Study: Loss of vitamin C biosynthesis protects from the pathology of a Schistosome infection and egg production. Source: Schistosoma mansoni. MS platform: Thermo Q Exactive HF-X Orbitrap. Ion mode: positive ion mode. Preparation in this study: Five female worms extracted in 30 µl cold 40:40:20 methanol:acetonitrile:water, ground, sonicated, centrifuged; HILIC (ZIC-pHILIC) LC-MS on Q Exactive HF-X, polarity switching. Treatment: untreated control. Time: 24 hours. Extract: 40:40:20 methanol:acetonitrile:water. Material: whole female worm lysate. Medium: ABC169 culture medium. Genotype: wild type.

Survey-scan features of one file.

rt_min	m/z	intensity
1.38	118.122	2.5e6
1.38	243.206	1.5e6
1.38	126.055	1.4e6
1.38	131.117	1.3e6
1.38	543.262	8.6e5
1.38	102.055	7.9e5
1.38	125.071	7.2e5
1.38	162.076	6.5e5
1.38	149.059	6.2e5
1.38	856.582	5.7e5
1.38	145.133	5.0e5
1.38	769.554	5.0e5
1.38	168.091	4.7e5
1.38	90.091	4.5e5
1.40	128.070	1.1e6
1.40	166.082	8.8e5
1.40	109.076	7.4e5
1.40	144.065	5.8e5
1.40	766.536	5.3e5
1.40	114.066	5.0e5
1.40	300.289	4.4e5
1.40	317.323	3.4e5
1.40	163.075	3.1e5
1.40	886.630	3.0e5
1.42	529.246	6.3e5
1.42	122.081	5.0e5
1.42	815.633	4.7e5
1.42	831.570	3.4e5
1.42	258.170	3.4e5
1.42	335.279	2.6e5
1.44	199.107	9.9e5
1.44	792.589	3.6e5
1.44	795.571	3.2e5
1.46	136.061	1.0e6
1.46	166.047	6.3e5
1.46	282.278	6.1e5
1.46	409.161	5.6e5
1.46	374.216	3.8e5
1.46	695.357	3.7e5
1.46	884.615	2.6e5
1.46	185.117	2.2e5
1.48	570.290	5.6e5
1.48	242.099	4.0e5
1.48	698.248	3.2e5
1.48	425.156	3.1e5
1.48	332.330	2.2e5
1.49	220.117	2.0e6
1.49	305.123	1.7e6
1.49	95.060	1.2e6
1.49	198.087	7.5e5
1.49	268.103	6.4e5
1.49	70.065	3.0e5
1.49	385.163	1.8e5
1.51	445.232	1.1e6
1.51	250.050	1.0e6
1.51	353.115	8.5e5
1.51	805.553	5.1e5
1.51	243.182	4.1e5
1.51	820.584	3.9e5
1.51	284.206	3.9e5
1.51	792.552	3.4e5
1.51	170.128	3.1e5
1.51	444.221	3.1e5
1.51	376.232	3.0e5
1.51	217.133	2.9e5
1.51	426.138	2.8e5
1.51	568.456	2.6e5
1.51	821.527	2.0e5
1.53	181.025	2.5e6
1.53	186.123	7.5e5
1.53	183.091	6.9e5
1.53	75.044	3.5e5
1.53	265.106	2.8e5
1.53	193.122	2.3e5
1.53	328.320	1.6e5
1.55	175.111	2.8e5
1.55	610.182	2.2e5
1.57	114.055	2.4e5
1.57	798.539	2.4e5
1.57	127.086	2.3e5
1.57	675.260	1.7e5
1.59	401.340	2.6e5
1.59	425.361	1.8e5
1.59	237.123	1.8e5
1.61	166.127	4.3e5
1.61	185.092	3.6e5
1.61	166.047	3.3e5
1.61	355.069	2.1e5
1.61	331.230	2.0e5
1.61	236.141	2.0e5
1.61	582.472	1.9e5
1.61	369.181	1.5e5
1.63	216.101	2.3e5
1.63	120.044	2.2e5
1.63	541.429	2.1e5
1.63	432.237	1.3e5
1.65	166.083	8.9e5
1.65	318.217	2.6e5
1.65	392.286	2.3e5
1.65	217.104	2.2e5
1.65	136.021	1.9e5
1.66	585.337	2.4e5
1.66	133.101	1.9e5
1.68	182.081	2.7e5
1.68	429.087	2.4e5
1.68	186.148	2.3e5
1.68	223.063	2.0e5
1.68	98.984	1.9e5
1.68	199.132	1.6e5
1.70	118.065	5.9e5
1.70	118.071	1.3e5
1.72	212.149	1.5e5
1.72	172.152	1.4e5
1.74	115.086	2.9e5
1.74	76.039	2.8e5
1.74	546.398	1.7e5
1.74	279.092	1.5e5
1.76	118.110	1.8e6
1.76	176.139	7.8e5
1.76	116.107	5.0e5
1.76	444.221	3.1e5
1.76	81.045	2.9e5
1.76	277.104	2.8e5
1.76	261.130	2.8e5
1.76	446.119	2.7e5
1.76	355.062	2.4e5
1.76	204.994	1.6e5
1.84	355.069	2.8e5
1.84	544.339	1.5e5
1.84	77.866	1.2e5
1.85	234.076	1.3e6
1.85	804.549	9.8e5
1.85	240.180	5.5e5
1.85	254.174	4.0e5
1.85	104.992	3.0e5
1.85	568.456	2.5e5
1.85	300.216	2.4e5
1.85	142.122	2.0e5
1.85	194.117	1.9e5
1.87	171.148	1.6e6
1.87	112.087	5.9e5
1.87	222.052	5.3e5
1.87	798.538	2.5e5
1.87	118.071	2.3e5
1.87	766.571	2.0e5
1.89	462.145	4.7e5
1.89	848.555	3.6e5
1.89	773.623	2.8e5
1.89	212.200	2.8e5
1.89	755.539	2.8e5
1.89	74.097	2.6e5
1.89	117.102	2.3e5
1.89	97.039	2.3e5
1.89	192.138	2.2e5
1.89	106.065	2.2e5
1.89	820.583	2.0e5
1.91	198.052	1.2e6
1.91	219.133	5.9e5
1.91	371.100	4.7e5
1.91	215.102	4.1e5
1.91	156.138	3.8e5
1.91	267.122	3.4e5
1.91	756.551	3.1e5
1.91	246.144	1.9e5
1.93	257.146	1.0e6
1.93	858.598	9.8e5
1.93	239.105	8.8e5
1.93	813.616	6.7e5
1.93	243.182	6.0e5
1.93	820.524	5.3e5
1.93	203.138	5.2e5
1.93	217.198	5.2e5
1.93	747.571	5.0e5
1.93	141.110	4.8e5
1.93	729.588	4.6e5
1.93	840.637	4.4e5
1.93	329.173	4.3e5
1.93	899.644	4.2e5
1.93	703.571	4.0e5
1.93	502.372	3.1e5
1.93	458.346	2.6e5
1.93	268.263	2.5e5
1.93	203.183	2.4e5
1.93	82.065	2.4e5
1.93	424.319	2.4e5
1.93	423.181	2.2e5
1.93	341.149	2.1e5
1.93	77.821	1.9e5
1.93	77.844	1.7e5
1.95	130.159	1.2e6
1.95	104.070	1.1e6
1.95	225.393	4.7e5
1.95	228.195	3.3e5
1.95	119.060	3.0e5
1.95	158.040	2.3e5
1.95	168.091	1.6e5
1.97	754.536	4.8e5
1.97	794.567	4.6e5
1.97	185.128	4.2e5
1.97	828.550	4.1e5
